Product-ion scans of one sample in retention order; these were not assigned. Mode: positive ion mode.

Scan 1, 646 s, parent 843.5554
184.0743 | 4
417.2599 | 1
475.2892 | 4
533.3311 | 2
591.3732 | 1
649.4157 | 1
662.5886 | 2
699.5054 | 1
699.5413 | 1
700.5470 | 1
707.4520 | 1
765.5038 | 1
786.5730 | 1
820.5645 | 2
821.0473 | 1
841.0760 | 1
841.5555 | 1
843.5561 | 100

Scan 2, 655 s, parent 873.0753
87.0452 | 1
184.0758 | 2
200.1221 | 1
203.1295 | 1
417.2477 | 2
476.2985 | 1
533.3342 | 2
591.3757 | 2
647.3954 | 1
649.4188 | 2
707.4596 | 2
766.4828 | 2
823.5326 | 1
849.5808 | 2
870.0980 | 1
870.5911 | 2
871.4169 | 1
873.0790 | 100

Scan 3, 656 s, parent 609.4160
280.2652 | 10
297.2878 | 6
310.3146 | 7
312.2887 | 7
607.5227 | 6
609.4111 | 100

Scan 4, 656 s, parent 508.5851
507.3263 | 15
508.3249 | 6
508.5833 | 100

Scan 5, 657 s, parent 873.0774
99.0803 | 1
184.0737 | 1
200.1190 | 2
258.1629 | 1
359.2038 | 1
417.2467 | 2
475.2929 | 2
476.2850 | 1
533.3323 | 2
534.3363 | 1
589.3645 | 1
591.3751 | 1
649.4172 | 3
707.4595 | 2
765.4960 | 2
823.5370 | 1
824.5524 | 1
849.5800 | 2
850.0810 | 1
870.1150 | 1
870.6049 | 1
873.0798 | 100

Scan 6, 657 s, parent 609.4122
312.2943 | 13
447.2993 | 4
607.5255 | 8
609.4122 | 100

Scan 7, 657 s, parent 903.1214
117.0905 | 3
184.0762 | 2
215.1421 | 3
505.3322 | 2
621.4183 | 1
679.4576 | 2
735.4960 | 5
736.5088 | 3
737.5146 | 3
795.5385 | 2
900.6474 | 1
901.6122 | 13
903.1232 | 100

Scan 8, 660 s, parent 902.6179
157.1239 | 2
175.1344 | 1
184.0765 | 2
447.2930 | 2
737.4843 | 2
795.5317 | 2
902.6227 | 100

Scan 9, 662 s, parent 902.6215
175.1338 | 2
302.2073 | 2
900.6561 | 2
902.6195 | 100

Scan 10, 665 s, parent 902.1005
99.0808 | 1
184.0752 | 1
200.1269 | 1
206.1411 | 1
417.2411 | 2
475.2921 | 1
533.3296 | 1
591.3791 | 3
649.4083 | 2
708.4628 | 1
765.4990 | 2
823.5619 | 1
881.5744 | 2
899.6241 | 1
902.0990 | 100

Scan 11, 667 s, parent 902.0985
87.0444 | 3
157.1228 | 1
184.0725 | 1
417.2481 | 2
475.2922 | 2
476.2914 | 1
533.3284 | 3
591.3709 | 2
649.4136 | 2
707.4561 | 1
708.4613 | 1
765.4963 | 2
766.5089 | 1
823.5275 | 1
824.5573 | 1
899.6250 | 2
900.1260 | 1
902.0983 | 100

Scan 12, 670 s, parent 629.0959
505.3307 | 3
629.0947 | 100

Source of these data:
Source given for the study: food metagenome
MS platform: maXis
Material: large herring 21
Method: dilution 5x
Study: GFOP - subsets - Qemistree
Tags: food, global foodomics
